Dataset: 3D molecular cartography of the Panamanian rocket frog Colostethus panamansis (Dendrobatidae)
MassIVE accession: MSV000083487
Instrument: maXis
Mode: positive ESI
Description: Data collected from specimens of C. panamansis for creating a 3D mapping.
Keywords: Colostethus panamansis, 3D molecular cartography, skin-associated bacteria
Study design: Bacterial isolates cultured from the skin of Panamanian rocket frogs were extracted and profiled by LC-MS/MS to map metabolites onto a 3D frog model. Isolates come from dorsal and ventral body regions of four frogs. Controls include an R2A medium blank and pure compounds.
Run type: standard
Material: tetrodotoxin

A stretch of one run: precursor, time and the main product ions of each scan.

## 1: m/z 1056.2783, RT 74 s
* 320.110	999
* 321.110	114
* 322.116	34
* 737.180	101
* 738.185	38
* 739.180	41

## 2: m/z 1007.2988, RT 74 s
* 303.096	39
* 320.108	999
* 321.112	294
* 322.126	57
* 322.940	44
* 342.086	46
* 526.252	37
* 661.220	53
* 674.111	51
* 685.181	66
* 692.126	59
* 705.159	50
* 737.169	155
* 738.185	52
* 739.164	43
* 760.139	46
* 939.039	49
* 961.013	38
* 1000.984	40

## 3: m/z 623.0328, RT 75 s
* 125.991	49
* 287.951	53
* 289.943	67
* 291.941	40
* 309.952	38
* 320.107	152
* 331.954	86
* 351.961	84
* 353.955	47
* 393.970	213
* 413.977	127
* 415.972	138
* 455.987	166
* 457.986	45
* 475.994	199
* 477.990	279
* 540.008	826
* 541.007	111
* 558.016	315
* 623.032	999

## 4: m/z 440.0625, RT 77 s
* 180.077	32
* 302.101	170
* 320.109	999
* 321.114	139
* 324.081	47

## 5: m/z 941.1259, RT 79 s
* 254.083	35
* 284.100	41
* 302.092	157
* 303.096	59
* 306.852	40
* 320.107	999
* 321.112	159
* 322.099	32
* 338.122	44
* 500.991	33
* 537.974	37
* 609.922	36
* 725.000	35
* 848.256	45
* 923.063	34

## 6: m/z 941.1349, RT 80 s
* 150.009	43
* 274.102	57
* 302.099	299
* 303.112	113
* 306.065	46
* 320.111	999
* 321.114	153
* 322.119	38
* 420.775	45
* 488.999	57
* 619.106	39
* 636.039	44
* 765.843	46
* 809.047	44

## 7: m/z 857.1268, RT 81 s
* 160.185	56
* 191.936	66
* 302.096	115
* 306.846	63
* 320.110	999
* 321.112	113
* 322.106	65
* 324.076	86
* 343.089	62
* 440.052	55
* 554.811	61
* 622.001	69
* 741.141	59
* 753.901	51

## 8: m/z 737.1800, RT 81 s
* 116.076	43
* 147.867	58
* 236.066	58
* 254.075	95
* 274.949	56
* 302.095	120
* 303.105	47
* 320.109	999
* 321.115	142
* 322.107	61
* 415.000	49
* 446.042	74
* 466.850	47
* 566.859	51
* 581.947	68
* 582.983	74
* 622.010	108
* 622.040	148
* 623.029	117
* 636.927	52
* 651.967	52

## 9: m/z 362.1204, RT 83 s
* 133.071	51
* 142.941	32
* 150.060	42
* 152.083	35
* 159.067	27
* 161.068	33
* 164.080	61
* 174.061	59
* 187.041	30
* 190.059	52
* 191.069	59
* 192.076	98
* 204.078	42
* 205.068	32
* 210.092	61
* 221.089	39
* 222.087	29
* 223.018	33
* 225.990	27
* 231.056	35
* 242.065	62
* 254.071	28
* 269.091	34
* 274.080	32
* 284.099	29
* 289.176	29
* 302.104	66
* 326.105	293
* 327.095	41
* 327.980	38
* 344.111	305
* 344.263	37
* 345.119	39
* 359.842	30
* 360.199	33
* 362.118	999

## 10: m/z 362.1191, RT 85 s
* 148.054	76
* 149.058	40
* 153.049	26
* 161.057	24
* 163.066	82
* 168.079	30
* 173.983	34
* 174.061	68
* 175.067	33
* 178.066	23
* 190.066	29
* 191.062	27
* 192.036	35
* 192.072	43
* 195.005	34
* 202.058	28
* 206.053	23
* 207.031	30
* 214.065	27
* 215.112	34
* 229.091	25
* 231.047	24
* 236.067	29
* 238.088	27
* 260.079	38
* 264.920	23
* 266.070	23
* 283.942	27
* 284.090	39
* 303.103	24
* 320.074	23
* 326.097	239
* 344.116	312
* 345.108	40
* 362.117	999

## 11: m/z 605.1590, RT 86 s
* 122.062	71
* 133.027	60
* 136.039	67
* 137.005	50
* 138.054	101
* 160.040	56
* 163.052	180
* 164.033	98
* 168.070	48
* 176.031	49
* 179.038	56
* 180.189	57
* 181.063	50
* 193.063	62
* 205.060	48
* 207.030	54
* 212.058	55
* 214.069	590
* 215.077	75
* 221.059	72
* 224.051	70
* 228.033	48
* 255.067	159
* 256.062	66
* 260.075	999
* 261.083	59
* 265.016	49
* 273.076	49
* 285.065	53
* 302.104	89
* 303.083	946
* 304.083	225
* 305.090	78
* 411.010	56
* 434.938	64
* 605.166	75

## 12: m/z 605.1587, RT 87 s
* 96.041	50
* 107.045	56
* 116.042	55
* 138.058	149
* 153.061	45
* 154.904	71
* 162.056	92
* 163.047	47
* 164.031	127
* 165.043	57
* 166.066	64
* 179.030	54
* 196.063	98
* 209.057	172
* 214.072	569
* 215.071	168
* 224.050	67
* 225.040	44
* 230.067	45
* 255.058	82
* 256.050	109
* 260.076	999
* 261.074	78
* 277.300	62
* 286.057	46
* 302.101	98
* 303.080	881
* 304.090	108
* 305.085	57
* 325.067	71
* 406.927	55
* 419.064	50

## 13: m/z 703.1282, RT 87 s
* 124.894	39
* 150.051	53
* 151.038	48
* 164.032	90
* 179.050	44
* 180.047	44
* 205.054	42
* 210.044	46
* 214.067	165
* 215.076	68
* 226.045	43
* 239.041	44
* 242.071	51
* 250.047	72
* 255.062	78
* 256.040	40
* 260.042	48
* 260.077	605
* 261.090	83
* 286.044	44
* 302.089	50
* 303.086	999
* 304.094	126
* 305.080	53
* 320.108	57
* 325.060	88
* 341.039	40
* 362.125	48
* 409.034	55
* 445.061	44
* 504.807	47
* 506.073	38
* 602.927	56
* 622.015	44
* 635.911	57
* 644.042	53

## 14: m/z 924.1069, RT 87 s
* 110.063	25
* 122.060	21
* 141.062	27
* 163.053	39
* 164.035	78
* 169.075	22
* 194.039	27
* 206.044	24
* 214.071	196
* 225.046	36
* 238.034	23
* 240.024	21
* 243.073	20
* 255.058	88
* 256.044	30
* 260.077	551
* 261.077	60
* 285.066	20
* 303.083	999
* 304.083	90
* 305.084	59
* 320.106	61
* 321.118	32
* 622.055	22
* 699.125	24
* 792.025	24
* 922.013	195

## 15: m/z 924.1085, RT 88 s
* 138.057	43
* 163.052	30
* 164.037	70
* 195.042	36
* 196.060	38
* 197.042	31
* 206.048	33
* 209.054	70
* 214.070	164
* 222.030	34
* 224.055	39
* 238.043	55
* 239.082	31
* 242.070	47
* 258.076	32
* 260.078	497
* 261.081	125
* 262.072	30
* 287.061	34
* 299.133	36
* 302.083	37
* 303.082	999
* 304.093	80
* 320.104	124
* 343.091	39
* 433.959	31
* 466.012	32
* 604.164	27
* 606.409	28
* 659.072	44
* 746.928	36
* 922.011	343

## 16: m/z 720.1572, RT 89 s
* 99.059	64
* 100.074	64
* 152.059	52
* 197.055	56
* 202.194	58
* 214.061	65
* 300.077	69
* 303.082	75
* 320.109	999
* 321.108	172
* 325.064	117
* 352.923	52
* 435.980	54
* 445.014	66
* 465.870	68
* 502.866	72
* 505.934	51
* 546.953	87
* 622.027	373
* 705.980	90

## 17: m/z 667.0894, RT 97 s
* 298.099	50
* 320.104	162
* 400.015	56
* 416.874	58
* 478.000	57
* 622.032	999
* 623.039	265
* 625.992	46

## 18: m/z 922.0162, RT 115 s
* 320.108	82
* 339.899	67
* 487.728	72
* 566.769	55
* 584.783	54
* 622.029	115
* 644.034	55
* 922.010	999

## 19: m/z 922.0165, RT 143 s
* 172.058	52
* 196.087	65
* 320.120	89
* 465.907	69
* 472.399	68
* 584.751	73
* 922.010	999

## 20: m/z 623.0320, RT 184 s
* 269.939	36
* 287.948	45
* 289.944	75
* 309.950	35
* 331.955	106
* 351.962	86
* 353.957	47
* 373.964	47
* 393.971	195
* 413.977	136
* 415.974	116
* 455.987	164
* 457.983	52
* 475.994	193
* 477.989	328
* 478.990	50
* 540.006	843
* 541.008	116
* 558.018	278
* 623.032	999

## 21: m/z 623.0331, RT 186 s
* 125.991	39
* 269.939	49
* 287.948	45
* 289.945	66
* 290.927	37
* 291.939	40
* 329.959	47
* 331.952	107
* 333.950	41
* 351.961	84
* 353.955	52
* 391.975	37
* 393.971	210
* 395.969	53
* 413.977	158
* 415.973	137
* 455.988	168
* 457.983	68
* 475.994	201
* 477.989	350
* 478.983	47
* 540.006	921
* 541.009	147
* 558.015	293
* 623.032	999

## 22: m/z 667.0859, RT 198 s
* 177.999	53
* 269.974	64
* 285.896	64
* 329.959	56
* 396.104	55
* 449.011	55
* 458.034	48
* 475.987	62
* 476.020	48
* 540.016	145
* 622.029	999
* 623.038	192

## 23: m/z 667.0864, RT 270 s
* 354.947	83
* 432.990	74
* 456.002	58
* 476.001	106
* 515.668	55
* 526.862	59
* 540.002	116
* 588.406	55
* 602.055	53
* 622.029	999
* 623.023	298
* 624.019	74

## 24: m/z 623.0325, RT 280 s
* 269.939	38
* 289.943	59
* 290.927	43
* 329.959	41
* 331.954	114
* 333.950	44
* 351.960	85
* 353.955	52
* 373.961	41
* 393.971	202
* 413.978	147
* 415.973	109
* 455.988	197
* 457.985	64
* 475.994	204
* 477.990	364
* 478.990	48
* 540.006	877
* 541.007	113
* 558.018	301
* 559.022	43
* 623.032	999

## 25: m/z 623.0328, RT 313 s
* 269.937	37
* 287.950	35
* 289.944	74
* 290.927	38
* 311.947	36
* 329.958	45
* 331.955	113
* 333.949	48
* 351.961	69
* 373.965	36
* 393.970	204
* 395.965	40
* 413.977	140
* 415.973	124
* 455.989	156
* 457.983	64
* 475.995	211
* 477.991	353
* 478.990	35
* 540.006	842
* 541.009	116
* 558.016	310
* 559.025	40
* 623.032	999

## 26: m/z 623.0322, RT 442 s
* 269.935	60
* 287.947	52
* 289.943	76
* 290.929	48
* 311.949	38
* 329.959	45
* 331.953	107
* 333.950	46
* 349.966	40
* 351.961	91
* 353.958	44
* 373.965	41
* 393.970	218
* 395.965	44
* 413.977	155
* 415.973	148
* 455.986	207
* 457.982	56
* 475.994	226
* 477.989	388
* 478.987	38
* 540.006	989
* 541.009	113
* 558.016	331
* 559.018	43
* 623.032	999

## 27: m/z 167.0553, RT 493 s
* 114.953	64
* 133.015	582
* 134.010	102
* 135.003	79
* 149.057	143
* 150.054	63
* 151.022	999
* 151.928	91
* 152.023	145
* 156.992	71
* 167.054	214

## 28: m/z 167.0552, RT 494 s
* 107.050	40
* 115.003	87
* 125.911	36
* 133.014	409
* 134.016	87
* 139.117	34
* 149.046	47
* 150.039	55
* 151.025	999
* 152.025	73
* 153.024	118
* 167.055	281

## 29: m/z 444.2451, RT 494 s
* 101.072	42
* 119.091	60
* 130.056	54
* 136.070	78
* 138.057	70
* 147.077	463
* 152.053	137
* 152.102	47
* 155.087	52
* 169.136	67
* 173.092	52
* 173.126	44
* 175.112	41
* 198.135	55
* 201.126	58
* 213.083	68
* 213.150	76
* 223.088	44
* 227.104	101
* 230.085	60
* 230.116	127
* 234.102	60
* 244.130	999
* 244.245	43
* 250.117	51
* 270.187	47
* 278.169	66
* 288.197	43
* 309.153	42
* 323.016	53
* 326.119	54
* 363.982	46
* 416.490	50
* 422.208	61
* 425.245	51
* 439.283	75

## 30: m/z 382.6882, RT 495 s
* 101.078	53
* 102.061	67
* 111.054	69
* 115.041	102
* 116.073	66
* 120.076	56
* 121.996	52
* 129.101	65
* 130.087	110
* 147.113	143
* 167.079	100
* 176.036	52
* 185.092	165
* 195.078	433
* 195.120	59
* 196.060	188
* 209.132	81
* 213.088	126
* 217.135	131
* 218.136	76
* 218.159	55
* 226.154	141
* 235.126	89
* 244.165	999
* 245.126	84
* 245.170	72
* 259.072	225
* 264.124	84
* 265.137	74
* 273.118	53
* 277.086	107
* 310.140	72
* 328.153	53
* 341.689	68
* 350.696	55
* 374.677	61

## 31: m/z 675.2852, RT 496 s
* 128.081	65
* 130.053	77
* 130.094	63
* 148.063	89
* 152.055	158
* 154.059	90
* 156.119	67
* 157.098	83
* 181.064	68
* 185.090	80
* 217.024	66
* 217.080	141
* 227.068	90
* 235.093	321
* 236.095	63
* 245.075	178
* 296.970	64
* 298.138	77
* 304.112	95
* 313.049	64
* 332.146	999
* 333.153	64
* 339.659	104
* 340.154	101
* 352.876	72
* 396.177	75
* 431.201	99
* 503.224	84
* 527.240	67
* 537.467	107
* 579.157	63
* 609.775	76
* 634.315	64
* 655.306	80
* 664.679	73
* 675.276	76

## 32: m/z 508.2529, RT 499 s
* 110.071	999
* 112.083	73
* 138.067	125
* 140.081	68
* 169.062	75
* 169.129	80
* 172.066	75
* 182.120	75
* 207.162	74
* 209.106	202
* 215.069	87
* 227.114	882
* 230.040	78
* 234.122	123
* 240.140	85
* 245.148	75
* 254.092	68
* 258.006	85
* 261.098	65
* 285.139	73
* 290.176	74
* 300.112	83
* 308.173	65
* 340.187	65
* 344.171	81
* 350.875	70
* 374.188	81
* 391.207	382
* 392.219	168
* 409.690	67
* 419.196	295
* 428.905	74
* 448.210	72
* 485.129	69
* 491.254	91
* 508.248	691

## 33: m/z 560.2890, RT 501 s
* 138.059	53
* 154.050	45
* 155.154	64
* 159.073	61
* 166.064	52
* 171.116	54
* 176.103	47
* 180.087	61
* 183.153	104
* 185.087	49
* 197.127	112
* 203.102	380
* 206.100	54
* 209.090	80
* 217.119	999
* 231.098	678
* 232.110	97
* 235.101	61
* 251.171	48
* 254.173	44
* 269.015	47
* 294.176	50
* 296.135	56
* 300.198	62
* 311.141	49
* 330.199	66
* 336.060	54
* 338.154	61
* 343.729	44
* 356.122	71
* 365.268	56
* 382.053	52
* 385.858	44
* 407.900	53
* 420.236	47
* 490.236	48

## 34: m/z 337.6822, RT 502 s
* 115.086	88
* 120.083	65
* 130.051	245
* 136.074	184
* 137.060	68
* 143.116	294
* 144.122	54
* 147.079	274
* 155.082	42
* 169.141	42
* 178.087	54
* 197.086	47
* 198.054	71
* 198.128	63
* 204.102	52
* 227.100	294
* 233.131	330
* 234.126	122
* 244.130	999
* 245.096	54
* 245.141	148
* 246.132	76
* 256.017	61
* 261.122	202
* 262.131	49
* 267.117	72
* 268.164	62
* 279.176	42
* 293.175	55
* 332.973	65

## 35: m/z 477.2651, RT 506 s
* 96.998	80
* 110.067	45
* 112.049	77
* 112.078	57
* 130.081	44
* 136.063	74
* 151.041	63
* 191.106	56
* 213.025	47
* 215.148	47
* 216.130	46
* 219.099	109
* 227.164	45
* 234.057	49
* 259.076	48
* 265.027	44
* 266.176	107
* 276.155	82
* 280.159	63
* 288.043	51
* 294.166	361
* 311.142	61
* 311.226	53
* 339.222	98
* 344.151	70
* 384.179	78
* 386.202	98
* 414.194	144
* 415.193	51
* 418.184	90
* 430.190	53
* 432.203	999
* 433.201	299
* 434.215	174
* 475.245	65
* 477.261	979

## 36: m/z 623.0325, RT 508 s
* 269.938	50
* 287.945	48
* 289.943	75
* 290.929	39
* 311.949	42
* 329.958	50
* 331.953	138
* 351.958	88
* 353.957	47
* 373.964	39
* 393.970	244
* 395.967	52
* 413.975	136
* 415.973	138
* 455.987	193
* 457.983	63
* 475.992	236
* 477.990	374
* 478.987	37
* 540.006	952
* 541.009	122
* 558.018	343
* 623.031	999

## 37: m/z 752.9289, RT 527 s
* 136.059	130
* 142.937	67
* 158.044	54
* 166.080	67
* 197.126	81
* 199.116	52
* 215.138	292
* 233.132	122
* 261.121	139
* 262.885	57
* 263.111	73
* 263.139	164
* 264.143	88
* 326.171	214
* 340.153	118
* 357.194	62
* 360.197	53
* 374.166	115
* 383.245	49
* 392.181	51
* 409.282	51
* 453.245	198
* 461.237	62
* 485.003	52
* 488.787	49
* 489.230	597
* 490.230	272
* 512.759	67
* 622.034	158
* 639.353	66
* 653.359	173
* 654.361	127
* 698.340	51
* 702.335	55
* 751.274	53
* 751.363	999

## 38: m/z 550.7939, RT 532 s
* 136.073	110
* 155.080	158
* 183.149	205
* 194.031	76
* 201.130	150
* 210.957	76
* 213.090	216
* 214.156	111
* 217.133	79
* 229.154	285
* 230.113	999
* 231.116	99
* 235.145	156
* 245.127	271
* 247.139	78
* 252.133	140
* 258.118	90
* 263.136	76
* 265.142	85
* 314.166	81
* 326.207	104
* 337.097	76
* 337.225	436
* 339.216	93
* 344.145	91
* 360.194	85
* 360.986	92
* 365.220	239
* 371.210	86
* 379.659	83
* 389.218	78
* 399.198	100
* 408.184	121
* 448.151	78
* 500.210	90
* 512.282	123

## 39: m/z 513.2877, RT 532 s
* 136.071	49
* 159.077	105
* 162.027	47
* 167.116	52
* 171.147	216
* 187.074	97
* 195.110	83
* 199.148	108
* 209.093	85
* 214.141	48
* 217.131	90
* 229.156	716
* 230.158	75
* 239.058	53
* 242.146	50
* 245.112	999
* 246.119	144
* 247.117	88
* 285.008	48
* 303.956	88
* 306.136	84
* 325.039	44
* 328.144	55
* 342.185	146
* 350.985	45
* 371.079	44
* 375.235	45
* 384.427	57
* 396.207	44
* 400.923	48
* 425.240	43
* 427.264	130
* 455.266	238
* 456.271	215
* 472.303	91
* 473.304	51

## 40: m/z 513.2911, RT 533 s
* 101.072	59
* 112.042	75
* 113.030	62
* 120.082	130
* 148.059	97
* 171.149	187
* 172.152	98
* 187.074	113
* 195.108	100
* 199.144	131
* 209.093	73
* 214.138	66
* 217.087	71
* 217.133	101
* 227.107	70
* 229.155	587
* 230.157	79
* 245.113	999
* 246.116	188
* 247.005	74
* 257.098	64
* 261.158	61
* 295.991	58
* 296.192	97
* 328.215	58
* 330.206	69
* 342.175	288
* 343.181	87
* 355.166	76
* 358.209	106
* 427.278	196
* 455.266	317
* 456.277	170
* 472.295	128
* 486.258	67
* 487.258	113
